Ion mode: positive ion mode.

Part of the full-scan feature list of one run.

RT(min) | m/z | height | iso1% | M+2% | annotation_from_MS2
5.46 | 81.045 | 8.8e5 | - | - |
5.49 | 146.154 | 1.4e7 | 9 | - | C8H20NO+
5.53 | 346.143 | 1.5e6 | 12 | - |
5.56 | 116.071 | 8.5e7 | - | - |
5.56 | 72.081 | 2.1e6 | - | - |
5.62 | 127.050 | 1.5e6 | 6 | - |
5.62 | 90.092 | 8.9e5 | 7 | - |
5.65 | 83.061 | 4.9e6 | - | - |
5.65 | 116.074 | 1.2e6 | - | - |
5.65 | 116.067 | 1.2e6 | - | - |
5.65 | 88.076 | 9.5e5 | - | - |
5.68 | 116.071 | 1.6e8 | 6 | - |
5.68 | 70.066 | 2.1e6 | 6 | - |
5.68 | 117.068 | 1.8e6 | 8 | - |
5.71 | 160.097 | 4.2e6 | 8 | - |
5.71 | 116.067 | 9.7e5 | - | - |
5.75 | 189.123 | 3.0e6 | 7 | - |
5.75 | 143.081 | 2.6e6 | 7 | - |
5.75 | 378.132 | 1.7e6 | 15 | 4 |
5.75 | 334.185 | 9.7e5 | 16 | - | C15H28NO7+
5.78 | 146.081 | 1.8e6 | 10 | - | C6H12NO3+
5.87 | 161.137 | 4.8e6 | - | - |
5.87 | 118.123 | 3.5e6 | - | - |
5.87 | 146.081 | 2.5e6 | 7 | - | C6H12NO3+
5.87 | 190.144 | 8.2e5 | - | - |
5.90 | 165.054 | 2.3e6 | 13 | - |
5.90 | 136.076 | 2.0e6 | - | - | C8H10NO+
5.90 | 122.081 | 1.8e6 | - | - |
5.90 | 161.945 | 9.0e5 | - | - |
5.92 | 123.044 | 1.3e6 | - | - |
5.92 | 162.098 | 8.7e5 | - | - |
5.95 | 182.081 | 1.8e7 | 9 | - | Tyrosine, C9H11NO3 [M+H]+
5.95 | 103.039 | 9.5e5 | - | - |
5.95 | 183.078 | 8.0e5 | - | - |
5.98 | 786.164 | 1.3e6 | 31 | - |
6.00 | 162.105 | 6.5e6 | - | - |
6.00 | 162.118 | 5.2e6 | - | - |
6.00 | 162.103 | 3.0e6 | - | - |
6.00 | 164.119 | 1.4e6 | - | - |
6.00 | 81.045 | 1.3e6 | - | - |
6.03 | 161.137 | 6.9e6 | 5 | - |
6.03 | 162.119 | 5.8e6 | - | - |
6.03 | 162.123 | 1.8e6 | - | - |
6.06 | 162.107 | 5.3e6 | - | - |
6.06 | 163.110 | 3.7e6 | - | - |
6.06 | 162.121 | 2.9e6 | - | - |
6.06 | 162.279 | 1.4e6 | - | - |
6.08 | 162.112 | 9.5e8 | 8 | 1 |
6.08 | 160.133 | 8.2e7 | 0 | 1 |
6.08 | 102.092 | 8.2e5 | - | - |
6.11 | 146.118 | 1.4e7 | 8 | - | C7H16NO2+
6.11 | 161.947 | 1.4e6 | - | - |
6.14 | 290.159 | 4.6e6 | - | - | CAR 6:1;O2, C13H23NO6 [M+H]+
6.14 | 162.099 | 1.2e6 | - | - |
6.19 | 83.061 | 7.4e6 | - | - |
6.21 | 144.102 | 3.5e6 | 9 | - |
6.21 | 224.113 | 9.5e5 | - | - | C8H18NO6+
6.21 | 288.144 | 8.1e5 | - | - |
6.25 | 129.066 | 8.0e6 | 6 | - | C5H9N2O2+
6.25 | 385.128 | 2.7e6 | 15 | - | S-adenosylhomocysteine, C14H20N6O5S [M+H]+
6.25 | 190.118 | 1.7e6 | - | - |
6.25 | 162.148 | 1.5e6 | 10 | - |
6.28 | 129.066 | 1.0e7 | 5 | - | C5H9N2O2+
6.28 | 175.107 | 1.7e6 | - | - | C7H15N2O3+
6.28 | 166.053 | 1.4e6 | - | - |
6.31 | 334.185 | 1.6e6 | 17 | - | C15H28NO7+
6.31 | 128.143 | 1.4e6 | 9 | - |
6.31 | 276.155 | 1.0e6 | 15 | - |
6.31 | 171.113 | 9.1e5 | - | - | C8H15N2O2+
6.34 | 146.154 | 6.2e7 | 0 | - | C8H20NO+
6.34 | 147.157 | 5.4e6 | 4 | - |
6.34 | 87.045 | 9.1e5 | - | - |
6.37 | 122.081 | 8.7e5 | - | - |
6.40 | 118.086 | 5.5e7 | 5 | - |
6.40 | 100.076 | 2.6e6 | 6 | - |
6.40 | 247.129 | 1.4e6 | 17 | 5 | C10H19N2O5+
6.43 | 119.090 | 3.0e6 | 7 | - |
6.43 | 100.076 | 2.4e6 | 6 | - |
6.50 | 276.144 | 1.2e7 | 13 | 2 |
6.53 | 168.077 | 3.3e6 | 9 | - |
6.56 | 158.154 | 4.7e6 | 9 | - |
6.56 | 118.123 | 1.1e6 | - | - |
6.56 | 262.140 | 9.3e5 | - | - |
6.59 | 262.128 | 2.1e8 | 13 | 1 | CAR 4:1;O2, C11H19NO6 [M+H]+
6.59 | 90.055 | 3.3e6 | 4 | - |
6.59 | 247.058 | 2.1e6 | 8 | - |
6.59 | 85.028 | 1.1e6 | - | - |
6.62 | 83.061 | 7.9e6 | - | - |
6.62 | 262.143 | 1.4e6 | - | - |
6.64 | 259.092 | 2.5e6 | 14 | 4 | C10H15N2O6+
6.64 | 282.118 | 2.3e6 | 22 | 11 | C10H20NO8+
6.67 | 104.071 | 1.8e7 | 5 | - |
6.67 | 134.081 | 1.3e6 | 4 | - |
6.70 | 118.123 | 1.8e6 | 7 | - |
6.74 | 248.113 | 4.3e6 | 12 | - |
6.74 | 322.106 | 9.1e5 | 11 | - |
6.80 | 120.066 | 2.2e7 | 5 | 1 |
6.80 | 266.123 | 1.5e6 | 21 | - | C10H20NO7+
6.80 | 174.087 | 1.0e6 | 15 | - |
6.80 | 74.061 | 8.5e5 | - | - |
6.83 | 102.055 | 1.6e6 | 6 | - |
6.83 | 318.129 | 1.5e6 | 21 | 8 | C12H20N3O7+
6.83 | 157.074 | 1.1e6 | 15 | - |
6.85 | 574.094 | 1.5e6 | 25 | 8 |
6.85 | 252.108 | 1.1e6 | 21 | - | C9H18NO7+
6.85 | 234.097 | 8.4e5 | 22 | 11 |
6.89 | 156.077 | 1.2e8 | 7 | - |
6.89 | 110.072 | 1.4e7 | 4 | - | C5H8N3+
6.89 | 157.074 | 2.3e6 | 7 | - |
6.89 | 176.128 | 1.6e6 | 8 | - |
6.89 | 350.101 | 9.1e5 | 14 | - |
6.92 | 258.110 | 7.7e7 | 9 | - | C8H21NO6P+
6.92 | 306.154 | 6.5e6 | 14 | 1 |
6.92 | 133.080 | 3.0e6 | - | - |
6.92 | 200.066 | 1.8e6 | 7 | - |
6.95 | 83.061 | 7.0e6 | - | - |
6.97 | 350.180 | 1.3e6 | 21 | - |
7.00 | 290.134 | 3.9e6 | 14 | 4 |
7.00 | 260.114 | 1.0e6 | 16 | - |
7.03 | 129.066 | 1.6e6 | - | - | C5H9N2O2+
7.03 | 132.067 | 1.5e6 | 8 | - |
7.06 | 132.073 | 1.6e6 | 8 | 16 |
7.06 | 132.102 | 1.0e6 | - | - | C6H14NO2+
7.09 | 132.077 | 2.9e8 | 0 | - |
7.09 | 90.055 | 2.5e7 | 7 | 2 |
7.09 | 133.080 | 1.3e7 | 2 | - |
7.09 | 133.074 | 4.7e6 | 5 | - |
7.09 | 91.052 | 1.8e6 | 7 | 4 |
7.09 | 198.124 | 1.4e6 | - | - |
7.09 | 114.066 | 1.2e6 | - | - |
7.09 | 487.198 | 1.1e6 | 25 | - |
7.09 | 93.065 | 1.1e6 | - | - |
7.09 | 131.082 | 8.8e5 | - | - |
7.12 | 309.129 | 3.1e6 | 22 | 10 | C11H21N2O8+
7.12 | 132.072 | 1.9e6 | 7 | 14 |
7.12 | 81.045 | 9.9e5 | - | - |
7.12 | 265.085 | 8.8e5 | - | - |
7.15 | 230.096 | 6.3e7 | 9 | 4 | Ergothioneine, C9H15N3O2S [M+H]+
7.15 | 186.106 | 6.9e6 | 8 | 4 | C8H16N3S+
7.15 | 361.165 | 2.6e6 | 17 | - |
7.15 | 459.184 | 1.7e6 | 20 | 9 |
7.15 | 132.081 | 1.2e6 | - | - |
7.18 | 129.066 | 3.9e6 | 8 | - | C5H9N2O2+
7.18 | 217.129 | 2.1e6 | 12 | - |
7.18 | 127.033 | 2.0e6 | 7 | 5 |
7.21 | 84.045 | 7.8e5 | - | - |
7.24 | 189.123 | 4.9e6 | 10 | - |
7.24 | 355.110 | 9.1e5 | 14 | - |
7.27 | 120.066 | 2.2e6 | - | - |
7.30 | 83.061 | 5.4e6 | - | - |
7.30 | 143.118 | 1.6e6 | 13 | - |
7.30 | 126.091 | 1.4e6 | - | - |
7.30 | 172.080 | 1.0e6 | - | - |
7.30 | 126.026 | 8.0e5 | - | - |
7.33 | 126.022 | 1.4e8 | 0 | 5 | C2H8NO3S+
7.33 | 130.050 | 8.0e7 | 9 | 1 |
7.33 | 251.036 | 1.3e7 | 4 | 9 |
7.33 | 143.049 | 8.8e6 | 2 | 4 |
7.33 | 149.083 | 3.9e6 | - | - |
7.33 | 376.051 | 3.4e6 | 7 | 16 |
7.33 | 127.025 | 3.3e6 | - | - |
7.33 | 501.065 | 3.1e6 | 13 | 16 |
7.33 | 522.120 | 2.8e6 | 25 | 13 |
7.33 | 626.080 | 1.8e6 | 13 | 19 |
7.33 | 647.134 | 1.5e6 | 31 | 21 |
7.33 | 147.070 | 8.6e5 | - | - |
7.33 | 772.149 | 8.3e5 | 37 | 29 |
7.33 | 751.094 | 8.2e5 | - | - |
7.36 | 167.048 | 1.2e7 | 4 | 6 |
7.36 | 110.027 | 2.3e6 | - | - |
7.36 | 518.092 | 1.6e6 | 18 | 19 |
7.36 | 127.021 | 1.3e6 | - | - |
7.36 | 150.086 | 1.1e6 | - | - |
7.36 | 126.027 | 8.1e5 | - | - |
7.39 | 123.056 | 1.7e6 | - | - |
7.39 | 147.095 | 1.4e6 | - | - |
7.42 | 147.076 | 1.2e8 | 9 | 1 | C5H10N2O3 [M+H]+
7.42 | 146.092 | 2.7e7 | 0 | - |
7.42 | 148.073 | 1.4e7 | 9 | 5 |
7.42 | 171.076 | 8.9e6 | - | - | C7H11N2O3+
7.42 | 131.047 | 5.3e6 | 11 | 5 |
7.42 | 132.057 | 2.7e6 | - | - |
7.42 | 101.071 | 1.1e6 | - | - | C4H9N2O+
7.44 | 83.061 | 5.2e6 | - | - |
7.44 | 133.061 | 2.4e6 | - | - |
7.44 | 598.099 | 1.3e6 | 17 | - |
7.44 | 723.114 | 8.5e5 | 27 | - |
7.47 | 147.070 | 8.6e5 | - | - |
7.51 | 348.070 | 5.8e7 | 10 | 2 |
7.51 | 136.062 | 3.7e6 | 7 | - |
7.51 | 263.123 | 8.2e5 | 18 | - |
7.51 | 150.086 | 8.0e5 | - | - |
7.54 | 261.144 | 9.6e6 | 12 | 1 | C11H21N2O5+
7.54 | 664.116 | 9.6e6 | 26 | 8 |
7.54 | 695.133 | 1.8e6 | - | - | C20H29N10O14P2+
7.54 | 104.071 | 1.8e6 | - | - |
7.57 | 90.055 | 2.1e7 | 4 | - |
7.57 | 116.107 | 1.2e6 | - | - |
7.60 | 123.055 | 3.6e6 | 8 | - |
7.60 | 177.100 | 1.2e6 | - | - |
